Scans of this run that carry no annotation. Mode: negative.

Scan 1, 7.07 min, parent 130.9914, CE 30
61.9871 100

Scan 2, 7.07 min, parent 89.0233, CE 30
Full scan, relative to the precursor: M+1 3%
89.0234 100
71.0127 1
87.0076 1
53.5303 1
67.4387 1
57.0915 1
71.6704 1

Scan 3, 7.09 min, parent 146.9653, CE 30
61.9872 100
87.9242 20
102.9479 15
118.9654 5

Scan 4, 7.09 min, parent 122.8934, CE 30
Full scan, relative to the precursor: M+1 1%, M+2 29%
122.8933 100
117.8993 16
81.0220 15
80.4292 14
75.5746 14
64.3511 14
77.3005 14
56.6684 13

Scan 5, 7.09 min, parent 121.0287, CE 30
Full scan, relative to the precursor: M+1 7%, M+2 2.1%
121.0286 100
93.0335 8
61.9873 8
94.0285 4
104.0519 4
57.0630 3

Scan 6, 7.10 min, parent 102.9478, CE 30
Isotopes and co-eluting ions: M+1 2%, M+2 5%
87.9241 100
59.0127 78
87.4216 38
72.8599 37
82.6376 36
53.7903 34
74.2688 33
53.7386 31

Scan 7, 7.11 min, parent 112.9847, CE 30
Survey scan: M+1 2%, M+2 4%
68.9946 100
112.9847 4

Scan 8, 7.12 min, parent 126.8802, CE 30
126.8802 100
88.9437 6
110.9759 6
101.0793 6
102.9590 5
69.9868 5

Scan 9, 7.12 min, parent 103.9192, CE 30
103.9193 100
61.9870 11
87.9240 8
99.1917 7
69.8212 6
91.8281 6
55.8680 5
53.5939 5
51.4469 5
50.6427 4
50.2660 4

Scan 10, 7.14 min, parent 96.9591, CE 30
96.9591 100
78.9579 6
79.9562 5

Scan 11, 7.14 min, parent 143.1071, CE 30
143.1074 100
79.9562 74
129.4293 11
136.5412 10
117.0280 9
61.6889 9

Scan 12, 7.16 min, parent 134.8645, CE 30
134.8646 100
112.2958 1
117.5724 1
114.5383 1
56.9034 1

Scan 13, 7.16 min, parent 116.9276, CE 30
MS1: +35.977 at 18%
116.9277 100
99.9247 28
66.0086 9
73.0282 2
90.0086 1
59.0125 1

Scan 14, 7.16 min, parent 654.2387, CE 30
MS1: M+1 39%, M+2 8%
78.9578 100
164.9268 90
196.0384 38
165.0768 15
431.9564 13
104.0528 11
172.9637 11
169.0061 10
125.9575 10
113.0360 9
67.8868 8

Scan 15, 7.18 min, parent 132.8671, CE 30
132.8671 100
68.9946 26
112.9847 9
61.9870 4
63.9914 1
115.0026 1

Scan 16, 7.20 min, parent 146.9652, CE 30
61.9872 100
87.9243 14
102.9478 10

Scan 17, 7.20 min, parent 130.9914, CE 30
61.9871 100

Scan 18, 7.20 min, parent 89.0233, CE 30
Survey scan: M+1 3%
89.0233 100
71.0123 2
66.3562 2
77.1329 2
50.8398 2
56.8616 2
65.9810 2
73.5266 2
56.5506 1

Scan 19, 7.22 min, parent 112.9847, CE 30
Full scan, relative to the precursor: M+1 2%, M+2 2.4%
68.9945 100

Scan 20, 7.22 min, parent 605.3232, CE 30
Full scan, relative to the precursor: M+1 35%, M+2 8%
61.9872 100

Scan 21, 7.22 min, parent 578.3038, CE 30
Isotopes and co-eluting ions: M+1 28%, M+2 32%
303.2343 100
165.0849 14
432.0336 14
259.2441 12
373.8531 12
576.1575 11
128.9188 10
59.0126 9

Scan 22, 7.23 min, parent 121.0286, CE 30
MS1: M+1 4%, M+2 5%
121.0286 100
61.9871 6
57.9744 5
109.1268 4

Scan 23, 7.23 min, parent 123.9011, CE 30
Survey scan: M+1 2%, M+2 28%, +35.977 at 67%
123.9012 100
87.9240 18
108.1971 17
108.2568 16
117.1014 15
109.6097 14
70.7570 13

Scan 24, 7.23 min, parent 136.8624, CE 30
136.8620 100
92.9190 85
93.0335 17
108.0210 5

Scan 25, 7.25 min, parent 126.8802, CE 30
126.8801 100
53.2009 4
81.5284 4
70.6129 4
63.7069 4

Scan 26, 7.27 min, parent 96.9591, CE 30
96.9591 100
78.9580 5
79.9562 4

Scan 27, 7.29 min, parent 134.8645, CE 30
134.8646 100
91.9220 2
67.9472 1
58.9506 1

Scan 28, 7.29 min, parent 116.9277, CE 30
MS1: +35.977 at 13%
116.9277 100
99.9248 26
66.0085 6
73.0282 2

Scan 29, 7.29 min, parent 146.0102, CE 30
61.9872 100
87.9242 15
102.9479 11
101.9509 8
102.9224 8
118.9656 4

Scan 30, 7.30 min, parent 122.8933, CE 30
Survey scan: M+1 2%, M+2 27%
122.8935 100
113.3387 14
52.4866 13

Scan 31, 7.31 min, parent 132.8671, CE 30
132.8672 100
68.9946 29
112.9848 11
61.9870 3

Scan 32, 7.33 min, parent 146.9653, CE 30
61.9871 100
87.9242 15
102.9478 11

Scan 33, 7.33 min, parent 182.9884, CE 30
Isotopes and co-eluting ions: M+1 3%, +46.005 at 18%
112.9847 100
68.9946 62
57.9745 6

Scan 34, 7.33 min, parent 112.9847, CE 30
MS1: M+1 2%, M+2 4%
68.9946 100

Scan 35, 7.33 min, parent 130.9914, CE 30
61.9871 100

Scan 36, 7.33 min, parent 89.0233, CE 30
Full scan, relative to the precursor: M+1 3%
89.0233 100
87.0076 2
71.0127 2
72.7382 2
78.2541 2
62.1526 2

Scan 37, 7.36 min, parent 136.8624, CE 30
136.8623 100
92.9190 50
93.0335 12
108.0210 5
122.9327 4
86.0558 3
53.0206 3

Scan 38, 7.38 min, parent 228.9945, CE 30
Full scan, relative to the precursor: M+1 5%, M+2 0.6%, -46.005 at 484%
157.1230 100
89.0234 62
112.9848 40
182.9549 22
68.9945 12
138.9647 8
165.0830 8
61.9871 5
71.0130 5
130.8413 5

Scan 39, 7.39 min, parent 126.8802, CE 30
126.8804 100
83.0491 7
76.0378 6
73.0964 5
57.0842 5

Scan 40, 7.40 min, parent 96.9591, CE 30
96.9591 100
78.9580 4
79.9563 4

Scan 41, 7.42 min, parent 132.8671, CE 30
132.8672 100
68.9946 34
112.9849 9
61.9871 2

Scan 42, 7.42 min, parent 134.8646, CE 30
134.8647 100
81.9835 1

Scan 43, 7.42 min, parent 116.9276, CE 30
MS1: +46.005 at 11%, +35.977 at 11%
116.9277 100
99.9249 25
66.0085 5
73.0283 2
100.9248 1
108.0657 1

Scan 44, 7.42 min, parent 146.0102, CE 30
61.9871 100
87.9242 11
102.9478 8
102.9225 7
101.9509 6
118.9657 4

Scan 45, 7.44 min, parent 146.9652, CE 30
61.9872 100
87.9242 9
102.9479 7

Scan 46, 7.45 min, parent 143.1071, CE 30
143.1068 100
79.9562 60
77.9762 10
111.9849 9
104.0124 9
57.9365 8
60.9358 8

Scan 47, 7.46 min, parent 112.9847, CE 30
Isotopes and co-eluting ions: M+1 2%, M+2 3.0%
68.9946 100

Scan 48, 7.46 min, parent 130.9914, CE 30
61.9872 100

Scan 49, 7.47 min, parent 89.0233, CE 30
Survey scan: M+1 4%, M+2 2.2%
89.0234 100
71.0126 2
54.3412 1
68.8159 1
56.7357 1

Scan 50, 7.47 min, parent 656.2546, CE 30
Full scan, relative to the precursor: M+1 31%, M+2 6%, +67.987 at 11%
164.9267 100
78.9578 82
196.0385 31
165.1381 24
165.0935 23
298.0022 22
478.3836 22
581.7672 21
299.0348 21
311.7395 17
238.7562 17
65.0444 16
129.0172 15
106.8752 15

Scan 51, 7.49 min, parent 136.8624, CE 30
136.8622 100
92.9190 50
93.0334 20
108.0208 6
52.0078 2

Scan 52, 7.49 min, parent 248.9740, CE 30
165.0924 100
248.9741 93
238.5250 63
205.6364 61
124.7952 55
72.0506 55
66.4663 51
72.8363 51
55.8720 51
65.3473 44
67.6368 42
51.8317 38

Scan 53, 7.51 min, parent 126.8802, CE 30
126.8803 100
83.8699 6
69.9648 6
52.0807 5

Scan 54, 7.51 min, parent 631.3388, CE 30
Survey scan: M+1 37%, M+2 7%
61.9872 100

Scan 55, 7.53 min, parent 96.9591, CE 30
96.9591 100
79.9562 5
78.9580 5

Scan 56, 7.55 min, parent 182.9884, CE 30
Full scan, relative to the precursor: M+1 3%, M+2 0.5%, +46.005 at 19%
112.9847 100
68.9946 62
57.9744 6

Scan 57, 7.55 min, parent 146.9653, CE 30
61.9871 100
87.9242 11
102.9478 7

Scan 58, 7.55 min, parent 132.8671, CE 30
132.8671 100
68.9946 43
112.9846 14

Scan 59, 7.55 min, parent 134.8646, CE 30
134.8646 100
91.9218 1
50.0793 1
71.0344 1
54.9411 1

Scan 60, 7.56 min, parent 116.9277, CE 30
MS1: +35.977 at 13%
116.9277 100
99.9248 23
66.0086 8
90.0088 2
73.0281 1

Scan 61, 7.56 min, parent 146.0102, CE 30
61.9871 100
87.9242 10
102.9224 7
101.9509 7
102.9479 6

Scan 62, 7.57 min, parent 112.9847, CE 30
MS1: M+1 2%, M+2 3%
68.9946 100

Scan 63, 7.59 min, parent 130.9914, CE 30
61.9871 100

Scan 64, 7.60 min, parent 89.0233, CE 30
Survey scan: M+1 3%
89.0233 100
80.8812 3
65.6210 2
53.1877 2

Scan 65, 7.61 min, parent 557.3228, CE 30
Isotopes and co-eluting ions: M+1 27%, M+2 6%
61.9871 100

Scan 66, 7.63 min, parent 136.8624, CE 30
136.8622 100
92.9189 36
93.0335 18
108.0208 5
109.0514 4
52.9147 2

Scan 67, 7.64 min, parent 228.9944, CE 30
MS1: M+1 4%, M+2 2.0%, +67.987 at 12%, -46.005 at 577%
112.9848 100
68.9945 38
182.9881 34
182.9545 21
165.1013 13
154.9597 11
138.9642 11
100.9045 10
166.9930 9
61.9871 9
127.8848 8
52.9367 6

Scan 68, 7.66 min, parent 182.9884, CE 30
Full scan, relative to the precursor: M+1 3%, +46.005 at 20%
112.9847 100
68.9946 57
57.9744 5

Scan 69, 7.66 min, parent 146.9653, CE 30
61.9871 100
87.9243 10
102.9479 7

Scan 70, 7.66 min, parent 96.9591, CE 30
96.9591 100
78.9580 5
79.9561 4
89.0325 1

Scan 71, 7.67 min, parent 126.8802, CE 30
126.8802 100
122.8849 8
58.0574 7

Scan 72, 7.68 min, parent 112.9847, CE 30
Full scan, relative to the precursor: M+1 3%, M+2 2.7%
68.9946 100

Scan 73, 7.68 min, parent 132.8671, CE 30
132.8671 100
68.9946 42
112.9846 12
61.9872 2

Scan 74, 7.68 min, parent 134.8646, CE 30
134.8645 100
93.0206 1
93.0335 1

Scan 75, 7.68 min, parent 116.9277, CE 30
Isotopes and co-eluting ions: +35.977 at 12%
116.9277 100
99.9248 24
66.0087 7
73.0282 2
90.0082 1

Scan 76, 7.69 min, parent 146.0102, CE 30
61.9872 100
87.9243 10
101.9509 6
102.9222 6
102.9478 5

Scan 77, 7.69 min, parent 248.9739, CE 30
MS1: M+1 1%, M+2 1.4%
248.9739 100
165.0980 96
152.9180 55
65.0635 50

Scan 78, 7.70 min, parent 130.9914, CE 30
61.9872 100

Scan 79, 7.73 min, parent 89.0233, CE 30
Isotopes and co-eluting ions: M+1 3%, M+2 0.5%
89.0234 100
71.0126 2
87.0081 2
75.9694 1

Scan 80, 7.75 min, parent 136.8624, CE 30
136.8623 100
92.9190 26
93.0334 13
108.0204 4
106.0548 3
90.9921 3

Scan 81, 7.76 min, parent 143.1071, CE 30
143.1071 100
79.9560 62
111.0171 10
57.0629 8

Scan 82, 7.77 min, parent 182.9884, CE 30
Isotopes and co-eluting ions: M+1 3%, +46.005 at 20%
112.9847 100
68.9946 57

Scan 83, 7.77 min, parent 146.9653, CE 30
61.9871 100
87.9242 7
102.9478 5

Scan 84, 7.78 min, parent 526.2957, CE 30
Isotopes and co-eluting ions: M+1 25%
329.2495 100
165.0972 98
432.0246 92
285.2588 77
165.1530 72
61.9872 67
59.0127 58
165.1101 56
99.9699 50
52.9740 47

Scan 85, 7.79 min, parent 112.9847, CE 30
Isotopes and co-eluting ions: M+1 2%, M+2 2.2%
68.9946 100

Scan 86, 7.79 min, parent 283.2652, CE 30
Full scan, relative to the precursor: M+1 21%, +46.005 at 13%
283.2654 100
165.1038 2
165.1799 2
165.1537 2
147.0319 2
176.9257 2
54.8989 2

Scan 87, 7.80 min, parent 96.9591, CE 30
96.9591 100
79.9562 5
78.9579 5

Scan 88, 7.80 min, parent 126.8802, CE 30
126.8805 100
64.1835 8
115.2753 8
60.5193 7
57.8887 7
53.8586 6

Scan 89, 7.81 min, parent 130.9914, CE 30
61.9872 100

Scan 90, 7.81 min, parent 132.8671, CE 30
132.8672 100
68.9946 43
112.9847 16
61.9870 2

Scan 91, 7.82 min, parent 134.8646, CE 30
134.8647 100
91.9217 1
74.8898 1

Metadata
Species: Homo sapiens
Acquired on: Thermo Q Exactive Orbitrap
Method: negative mode, reversed phase
Time: 24 h
Strain: T24 bladder cancer cell line
Material: cultured cells
Sample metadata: chromatography: Reversed phase; Acquity UPLC HSS T3 (150 x 2.1mm,1.8um); treatment: Hypoxia plus glucose restriction
Title: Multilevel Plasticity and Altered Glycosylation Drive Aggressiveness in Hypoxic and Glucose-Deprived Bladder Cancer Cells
